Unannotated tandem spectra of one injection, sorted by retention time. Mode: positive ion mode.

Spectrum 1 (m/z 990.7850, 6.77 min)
72.081 | 999
278.884 | 77
292.880 | 101
294.879 | 269
296.876 | 115
453.915 | 79
455.914 | 201
457.913 | 96
526.987 | 76
605.906 | 154
606.893 | 125
607.903 | 160
608.890 | 138
633.884 | 75
986.790 | 275
987.794 | 121
988.788 | 875
990.786 | 890

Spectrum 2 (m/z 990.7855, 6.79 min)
72.081 | 999
278.883 | 77
292.881 | 117
294.878 | 251
296.877 | 120
453.916 | 82
455.913 | 200
457.912 | 93
526.987 | 73
605.905 | 147
606.892 | 122
607.903 | 154
608.891 | 120
633.884 | 74
986.790 | 314
987.793 | 152
988.788 | 952
990.786 | 941

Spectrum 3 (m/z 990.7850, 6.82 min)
72.081 | 999
278.884 | 71
292.881 | 109
294.878 | 230
296.876 | 109
453.915 | 77
455.913 | 202
457.912 | 101
605.905 | 146
606.893 | 126
607.902 | 155
608.891 | 110
609.899 | 66
633.883 | 66
986.790 | 302
987.792 | 139
988.787 | 847
990.785 | 885

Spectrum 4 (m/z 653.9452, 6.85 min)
72.081 | 322
134.071 | 39
160.087 | 47
198.976 | 49
200.973 | 65
278.885 | 108
280.883 | 44
287.075 | 103
289.073 | 140
292.881 | 84
294.879 | 257
296.877 | 114
313.055 | 183
314.058 | 40
315.053 | 251
650.952 | 70
651.948 | 942
653.947 | 999

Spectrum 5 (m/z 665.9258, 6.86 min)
72.081 | 468
133.053 | 125
198.940 | 61
200.936 | 61
229.980 | 57
231.979 | 67
276.886 | 67
278.884 | 147
292.882 | 175
294.879 | 295
296.877 | 129
301.055 | 132
303.052 | 112
319.874 | 77
327.034 | 178
329.033 | 120
663.930 | 268
665.927 | 999

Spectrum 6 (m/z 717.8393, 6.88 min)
240.973 | 44
242.971 | 44
276.886 | 114
278.884 | 280
280.882 | 109
292.881 | 192
294.879 | 461
296.877 | 183
352.969 | 71
376.950 | 155
378.948 | 361
379.952 | 43
380.946 | 142
403.961 | 47
405.960 | 117
407.957 | 43
715.843 | 602
717.841 | 999

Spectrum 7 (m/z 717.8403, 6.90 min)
240.973 | 50
242.972 | 45
276.886 | 129
278.884 | 315
280.882 | 121
292.881 | 212
294.879 | 492
296.877 | 198
352.968 | 68
376.950 | 157
378.947 | 359
379.951 | 47
380.946 | 139
403.961 | 51
405.959 | 107
407.957 | 42
715.843 | 597
717.841 | 999

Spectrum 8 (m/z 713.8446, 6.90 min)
224.991 | 115
240.973 | 165
276.886 | 614
278.884 | 589
280.882 | 90
292.881 | 999
294.879 | 932
296.877 | 125
350.971 | 141
352.969 | 131
376.950 | 770
377.953 | 98
378.947 | 727
380.946 | 93
403.961 | 242
405.958 | 244
697.833 | 124
713.844 | 872

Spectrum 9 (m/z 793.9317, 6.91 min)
305.958 | 132
317.987 | 702
318.990 | 126
319.985 | 771
320.988 | 115
321.964 | 108
337.985 | 102
345.982 | 582
346.985 | 138
347.980 | 728
378.009 | 692
379.012 | 162
380.007 | 999
381.010 | 139
759.909 | 164
761.906 | 154
791.933 | 793
793.933 | 890

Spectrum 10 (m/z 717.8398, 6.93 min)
240.973 | 45
242.971 | 45
276.886 | 120
278.884 | 299
280.882 | 117
292.881 | 208
294.879 | 475
296.877 | 197
352.968 | 68
376.950 | 155
378.948 | 346
379.951 | 41
380.946 | 140
403.961 | 46
405.958 | 106
407.957 | 42
715.843 | 578
717.841 | 999

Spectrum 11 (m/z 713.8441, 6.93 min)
224.991 | 115
240.973 | 153
276.886 | 616
278.884 | 620
280.882 | 87
292.881 | 999
294.879 | 982
296.876 | 145
350.970 | 149
352.969 | 143
376.949 | 794
377.953 | 95
378.947 | 748
380.945 | 103
403.960 | 274
405.958 | 244
697.832 | 126
713.844 | 929

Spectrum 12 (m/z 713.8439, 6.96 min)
224.991 | 118
240.973 | 147
267.961 | 77
276.886 | 586
278.884 | 553
292.881 | 999
294.878 | 888
296.876 | 144
350.971 | 140
352.968 | 139
376.949 | 774
377.953 | 76
378.947 | 730
380.945 | 90
403.960 | 256
405.958 | 241
697.831 | 126
713.844 | 876

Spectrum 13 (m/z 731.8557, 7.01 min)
72.081 | 370
276.886 | 67
278.884 | 167
280.882 | 73
292.881 | 137
294.879 | 323
296.877 | 127
364.986 | 91
366.984 | 230
368.983 | 82
390.966 | 110
392.964 | 268
393.967 | 40
394.963 | 102
419.974 | 33
435.969 | 33
729.858 | 651
731.856 | 999

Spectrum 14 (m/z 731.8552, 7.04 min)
72.081 | 373
276.886 | 71
278.884 | 164
280.882 | 58
292.881 | 143
294.879 | 326
296.877 | 122
364.985 | 97
366.984 | 237
368.983 | 86
390.966 | 118
392.963 | 272
393.966 | 41
394.961 | 107
419.974 | 42
435.970 | 41
729.858 | 630
731.856 | 999

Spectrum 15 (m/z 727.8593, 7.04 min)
72.081 | 716
224.991 | 76
240.973 | 134
276.886 | 351
278.884 | 301
292.881 | 698
294.879 | 641
296.877 | 94
321.890 | 69
364.986 | 446
366.984 | 443
390.965 | 584
391.969 | 75
392.963 | 554
394.961 | 70
419.976 | 75
435.970 | 75
727.860 | 999

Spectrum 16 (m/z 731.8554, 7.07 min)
72.081 | 282
276.886 | 58
278.884 | 141
280.882 | 50
292.881 | 111
294.879 | 274
296.877 | 104
364.985 | 63
366.985 | 169
368.983 | 63
390.965 | 91
392.964 | 223
393.966 | 30
394.962 | 92
435.970 | 31
728.865 | 27
729.859 | 609
731.857 | 999

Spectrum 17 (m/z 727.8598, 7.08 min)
72.081 | 835
276.887 | 380
278.884 | 343
292.881 | 639
294.879 | 719
296.878 | 144
364.986 | 480
366.985 | 413
390.966 | 521
392.964 | 572
727.861 | 999

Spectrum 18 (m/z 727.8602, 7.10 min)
72.081 | 696
224.992 | 84
240.974 | 69
276.886 | 297
278.884 | 345
292.881 | 649
294.879 | 653
296.878 | 111
364.986 | 436
366.984 | 403
390.966 | 554
391.969 | 113
392.964 | 550
393.965 | 75
394.960 | 72
417.977 | 84
435.968 | 70
727.861 | 999

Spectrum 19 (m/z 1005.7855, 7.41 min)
72.081 | 999
278.883 | 87
292.881 | 118
294.879 | 327
296.877 | 140
299.945 | 69
378.865 | 81
550.825 | 79
620.906 | 200
621.892 | 224
622.903 | 280
623.890 | 238
624.899 | 108
625.891 | 72
1001.790 | 244
1002.795 | 111
1003.789 | 824
1005.787 | 896

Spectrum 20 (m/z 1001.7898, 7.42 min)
72.081 | 999
276.885 | 76
278.884 | 101
292.881 | 214
294.880 | 339
296.878 | 83
297.947 | 76
378.864 | 80
548.826 | 112
550.823 | 61
618.909 | 99
619.898 | 116
620.906 | 270
621.892 | 306
622.903 | 242
623.890 | 190
999.793 | 119
1001.791 | 601

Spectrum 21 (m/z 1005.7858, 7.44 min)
72.081 | 999
278.885 | 71
292.882 | 110
294.879 | 268
296.877 | 135
299.945 | 63
378.863 | 67
548.825 | 70
550.823 | 89
620.906 | 209
621.892 | 206
622.904 | 265
623.890 | 216
624.899 | 93
1001.790 | 209
1002.793 | 95
1003.789 | 657
1005.786 | 651

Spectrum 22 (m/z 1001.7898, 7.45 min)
72.081 | 999
278.884 | 126
292.881 | 233
294.879 | 291
296.877 | 115
297.948 | 72
378.865 | 79
470.912 | 71
548.827 | 112
550.824 | 66
618.909 | 123
619.895 | 106
620.905 | 345
621.892 | 271
622.902 | 266
623.888 | 191
999.791 | 122
1001.789 | 671

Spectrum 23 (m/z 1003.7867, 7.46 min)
72.081 | 999
73.085 | 54
278.884 | 70
292.881 | 134
294.879 | 246
296.876 | 111
297.947 | 57
378.864 | 63
548.825 | 71
550.824 | 56
618.908 | 75
619.893 | 61
620.905 | 182
621.892 | 201
622.903 | 187
623.890 | 181
1001.791 | 267
1003.787 | 552

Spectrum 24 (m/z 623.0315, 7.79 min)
292.879 | 209
294.878 | 330
331.954 | 234
393.971 | 366
455.986 | 274
475.994 | 337
477.988 | 424
540.006 | 999
558.018 | 334
623.032 | 944

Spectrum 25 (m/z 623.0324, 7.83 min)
294.878 | 182
296.876 | 180
393.972 | 300
455.988 | 264
475.994 | 316
477.989 | 465
540.006 | 929
558.016 | 330
623.033 | 999

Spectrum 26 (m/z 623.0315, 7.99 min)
296.877 | 203
393.970 | 402
455.988 | 243
475.995 | 305
477.991 | 346
540.007 | 893
558.018 | 238
623.032 | 999

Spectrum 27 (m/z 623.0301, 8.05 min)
331.954 | 224
351.962 | 222
393.973 | 367
413.978 | 225
455.988 | 318
475.996 | 271
477.990 | 339
540.005 | 999
558.020 | 316
623.034 | 980

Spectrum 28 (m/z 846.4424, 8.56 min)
119.086 | 999
120.089 | 100
129.054 | 56
135.080 | 365
136.084 | 32
147.065 | 53
281.139 | 105
282.142 | 26
415.212 | 826
416.215 | 206
417.218 | 32
432.238 | 443
433.242 | 112
437.193 | 532
438.197 | 146

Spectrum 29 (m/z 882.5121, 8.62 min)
104.107 | 238
184.073 | 335
450.299 | 44
468.309 | 999
469.312 | 246
470.317 | 35

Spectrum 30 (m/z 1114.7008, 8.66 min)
278.883 | 118
292.881 | 486
294.878 | 975
296.876 | 415
319.874 | 150
392.926 | 101
405.910 | 141
416.908 | 117
418.906 | 268
436.933 | 445
438.932 | 999
439.935 | 139
440.930 | 402
445.917 | 197
775.808 | 112
800.821 | 109
802.820 | 188
804.818 | 110

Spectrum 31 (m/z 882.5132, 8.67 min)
104.107 | 253
105.110 | 22
184.073 | 330
185.075 | 27
450.298 | 37
468.308 | 999
469.312 | 251
470.315 | 39

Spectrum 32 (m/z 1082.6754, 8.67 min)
262.871 | 184
264.868 | 388
266.866 | 149
278.883 | 103
292.880 | 535
294.879 | 999
296.876 | 447
319.874 | 118
405.909 | 119
416.908 | 131
418.907 | 257
436.934 | 433
438.932 | 941
439.935 | 153
440.931 | 369
723.775 | 121
725.773 | 183
727.772 | 127

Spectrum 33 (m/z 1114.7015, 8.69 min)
278.884 | 96
292.881 | 485
294.879 | 999
296.877 | 409
319.874 | 141
405.911 | 143
416.909 | 103
418.906 | 239
420.905 | 94
436.934 | 443
438.932 | 988
439.936 | 132
440.931 | 405
445.917 | 190
775.810 | 105
800.822 | 95
802.821 | 160
804.818 | 95

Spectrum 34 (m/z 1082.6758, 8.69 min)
262.870 | 174
264.868 | 370
266.866 | 134
292.881 | 462
294.879 | 999
296.877 | 373
319.873 | 98
405.911 | 120
416.908 | 94
418.906 | 215
420.905 | 103
436.934 | 366
438.932 | 882
439.937 | 118
440.930 | 384
723.776 | 119
725.774 | 211
727.771 | 102

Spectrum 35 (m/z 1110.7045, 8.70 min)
292.880 | 827
294.879 | 964
296.877 | 218
317.875 | 111
319.874 | 158
403.913 | 105
405.911 | 146
416.908 | 193
418.906 | 282
436.934 | 794
438.932 | 999
440.931 | 209
443.920 | 172
445.917 | 208
773.811 | 131
775.810 | 118
800.822 | 195
802.820 | 189

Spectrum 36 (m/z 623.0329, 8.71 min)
289.944 | 113
290.927 | 77
311.948 | 81
331.954 | 197
351.960 | 145
353.955 | 83
393.971 | 331
413.977 | 171
415.973 | 169
455.988 | 230
457.983 | 89
475.994 | 254
477.989 | 419
540.006 | 838
541.010 | 96
558.015 | 376
623.032 | 999

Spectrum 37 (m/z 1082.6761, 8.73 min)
262.870 | 171
264.868 | 337
266.866 | 169
292.881 | 489
294.879 | 999
296.877 | 481
319.875 | 119
405.910 | 111
416.908 | 118
418.907 | 217
420.905 | 96
436.934 | 371
438.933 | 897
439.936 | 120
440.931 | 362
723.775 | 97
725.774 | 191
727.773 | 109

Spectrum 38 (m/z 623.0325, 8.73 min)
125.992 | 107
269.937 | 82
289.944 | 115
290.928 | 84
329.958 | 97
331.955 | 187
351.962 | 147
393.971 | 334
413.979 | 195
415.973 | 189
455.987 | 265
457.984 | 87
475.993 | 262
477.990 | 457
540.007 | 785
541.009 | 87
558.018 | 249
623.032 | 999

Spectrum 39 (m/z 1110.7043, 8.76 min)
276.973 | 115
292.881 | 788
294.879 | 955
296.877 | 249
317.876 | 122
319.875 | 149
405.911 | 120
416.908 | 210
418.906 | 238
436.934 | 762
438.932 | 999
440.931 | 208
443.920 | 148
445.917 | 207
773.811 | 125
775.811 | 115
800.821 | 202
802.820 | 192

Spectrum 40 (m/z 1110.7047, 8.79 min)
292.881 | 758
294.879 | 999
296.877 | 228
317.875 | 109
319.875 | 139
403.914 | 107
405.911 | 134
416.908 | 189
418.906 | 265
436.934 | 750
438.932 | 945
440.930 | 228
443.919 | 178
445.917 | 198
773.813 | 120
775.809 | 112
800.822 | 183
802.821 | 177

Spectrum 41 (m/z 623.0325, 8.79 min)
289.943 | 90
331.954 | 228
351.960 | 127
393.970 | 279
413.977 | 198
415.973 | 206
455.988 | 222
475.995 | 251
477.990 | 293
540.007 | 758
558.017 | 326
623.034 | 999

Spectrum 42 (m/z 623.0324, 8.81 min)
269.936 | 106
289.943 | 137
290.928 | 89
331.954 | 218
351.961 | 160
393.971 | 402
413.978 | 216
415.973 | 227
455.988 | 298
475.994 | 322
477.989 | 427
540.006 | 830
541.009 | 122
558.017 | 349
623.034 | 999

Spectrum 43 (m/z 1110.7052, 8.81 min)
292.881 | 779
294.879 | 955
296.877 | 232
317.876 | 111
319.875 | 139
403.913 | 112
405.911 | 128
416.908 | 199
418.907 | 248
436.934 | 764
438.932 | 999
440.931 | 204
443.919 | 168
445.917 | 219
773.812 | 118
775.809 | 145
800.823 | 186
802.821 | 185

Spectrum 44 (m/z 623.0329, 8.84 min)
289.945 | 172
331.955 | 215
351.960 | 123
393.972 | 300
413.978 | 165
415.972 | 182
455.987 | 228
475.994 | 297
477.991 | 378
540.007 | 843
541.007 | 117
558.018 | 328
623.033 | 999

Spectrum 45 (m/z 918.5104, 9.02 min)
104.107 | 351
184.073 | 26
445.233 | 310
446.236 | 74
482.325 | 91
504.306 | 999
505.309 | 279
506.312 | 38

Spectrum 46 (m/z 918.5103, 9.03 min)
104.107 | 392
445.233 | 349
446.237 | 71
482.324 | 54
504.306 | 999
505.309 | 279
506.314 | 45

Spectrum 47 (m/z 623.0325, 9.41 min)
393.970 | 300
455.988 | 281
475.995 | 245
477.989 | 450
540.006 | 857
558.019 | 294
623.032 | 999

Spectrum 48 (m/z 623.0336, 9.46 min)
393.971 | 272
455.986 | 231
475.994 | 220
477.990 | 278
540.006 | 772
558.017 | 336
623.032 | 999

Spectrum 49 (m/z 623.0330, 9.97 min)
393.971 | 299
413.978 | 201
455.988 | 241
475.996 | 250
477.989 | 384
540.006 | 793
558.018 | 292
623.034 | 999

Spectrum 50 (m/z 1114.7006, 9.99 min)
276.973 | 155
278.970 | 174
292.881 | 458
294.879 | 851
296.877 | 413
319.874 | 259
345.889 | 152
392.926 | 222
416.908 | 194
418.906 | 402
420.905 | 167
436.934 | 464
438.932 | 999
439.935 | 165
440.930 | 447
757.798 | 154
775.809 | 191
802.821 | 167

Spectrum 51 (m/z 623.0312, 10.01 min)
393.971 | 333
475.993 | 376
477.990 | 485
540.006 | 923
558.016 | 447
623.032 | 999

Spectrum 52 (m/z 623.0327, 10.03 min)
393.971 | 209
415.975 | 188
455.988 | 171
475.994 | 245
477.991 | 281
540.006 | 671
558.016 | 260
623.032 | 999

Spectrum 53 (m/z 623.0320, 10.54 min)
393.972 | 263
413.977 | 186
455.987 | 221
475.993 | 247
477.990 | 452
540.007 | 781
558.018 | 267
623.032 | 999

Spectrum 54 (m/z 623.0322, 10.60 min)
393.971 | 279
455.989 | 227
475.995 | 202
477.990 | 416
540.007 | 872
558.018 | 298
623.033 | 999

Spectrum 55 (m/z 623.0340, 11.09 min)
331.953 | 207
393.970 | 398
413.976 | 232
415.974 | 202
455.989 | 246
475.995 | 243
477.989 | 412
540.006 | 766
558.018 | 342
623.033 | 999

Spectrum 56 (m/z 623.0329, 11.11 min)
331.953 | 231
393.970 | 295
413.978 | 184
455.987 | 235
475.993 | 246
477.990 | 325
540.005 | 761
558.016 | 284
623.032 | 999

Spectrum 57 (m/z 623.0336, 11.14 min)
393.970 | 328
413.976 | 200
415.973 | 212
455.988 | 285
475.994 | 299
477.989 | 395
540.005 | 774
558.018 | 354
623.032 | 999

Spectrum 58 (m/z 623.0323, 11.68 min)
393.972 | 328
455.988 | 265
475.994 | 260
477.989 | 430
540.007 | 721
558.014 | 294
623.033 | 999

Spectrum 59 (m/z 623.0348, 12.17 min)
393.972 | 318
413.974 | 213
475.993 | 222
477.989 | 366
540.006 | 747
558.015 | 279
623.034 | 999

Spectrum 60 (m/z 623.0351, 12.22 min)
393.970 | 208
413.978 | 206
455.986 | 210
475.992 | 255
477.989 | 353
540.006 | 684
558.016 | 238
623.031 | 999

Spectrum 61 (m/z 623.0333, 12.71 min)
393.970 | 386
455.986 | 283
475.993 | 330
477.990 | 493
540.006 | 999
558.016 | 497
623.031 | 973

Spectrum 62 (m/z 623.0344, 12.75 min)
331.954 | 244
393.972 | 415
413.976 | 220
455.988 | 334
475.994 | 334
477.990 | 438
540.007 | 823
558.017 | 313
623.031 | 999

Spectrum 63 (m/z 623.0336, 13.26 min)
393.970 | 390
455.988 | 360
475.994 | 356
477.990 | 436
540.005 | 893
558.015 | 435
623.031 | 999

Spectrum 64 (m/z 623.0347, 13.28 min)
331.952 | 218
393.970 | 350
455.987 | 285
475.993 | 262
477.990 | 334
540.006 | 844
558.019 | 244
623.033 | 999

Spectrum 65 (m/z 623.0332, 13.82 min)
331.953 | 245
393.971 | 532
413.978 | 300
455.988 | 276
475.994 | 317
477.990 | 409
540.007 | 999
558.021 | 372
623.033 | 888

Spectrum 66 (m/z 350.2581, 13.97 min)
95.086 | 170
239.238 | 756
240.240 | 196
313.274 | 999
314.278 | 217
331.286 | 261
350.258 | 702

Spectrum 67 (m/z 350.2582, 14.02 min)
95.086 | 187
109.101 | 148
131.002 | 168
239.237 | 699
240.241 | 150
313.275 | 999
314.278 | 255
331.285 | 276
350.259 | 784

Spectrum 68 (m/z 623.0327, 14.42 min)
393.972 | 330
455.987 | 344
475.994 | 294
477.991 | 344
540.007 | 635
558.018 | 294
623.033 | 999

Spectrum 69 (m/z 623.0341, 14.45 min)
393.971 | 355
455.987 | 292
475.994 | 366
477.989 | 335
540.007 | 801
623.034 | 999

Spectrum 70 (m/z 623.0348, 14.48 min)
393.972 | 306
477.989 | 365
540.005 | 662
623.032 | 999

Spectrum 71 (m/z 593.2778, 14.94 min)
95.086 | 46
129.055 | 50
435.384 | 292
436.387 | 100
533.255 | 273
534.258 | 103
590.248 | 220
590.418 | 76
591.250 | 58
593.276 | 999

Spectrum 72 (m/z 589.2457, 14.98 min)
129.054 | 94
156.042 | 54
435.383 | 404
436.385 | 101
485.233 | 107
529.222 | 137
530.230 | 125
533.254 | 203
534.257 | 63
589.244 | 999

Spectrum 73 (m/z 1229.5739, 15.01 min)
435.383 | 32
589.244 | 165
590.247 | 88
590.416 | 25
591.253 | 22
593.275 | 999
594.278 | 390
595.282 | 81

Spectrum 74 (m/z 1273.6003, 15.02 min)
204.087 | 56
228.064 | 37
525.181 | 21
581.243 | 419
582.245 | 107
583.249 | 24
604.469 | 34
636.495 | 47
637.305 | 999
638.309 | 358
639.310 | 84
1273.599 | 111

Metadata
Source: Aplysina (sponge)
Preparation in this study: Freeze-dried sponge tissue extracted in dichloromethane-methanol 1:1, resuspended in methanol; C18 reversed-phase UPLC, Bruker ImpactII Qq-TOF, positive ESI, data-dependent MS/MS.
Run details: method: C18 reversed phase, positive ESI, Bruker ImpactII Qq-TOF; material: frozen sponge tissue; extract: dichloromethane-methanol (1:1); setting: Florida Keys
Project: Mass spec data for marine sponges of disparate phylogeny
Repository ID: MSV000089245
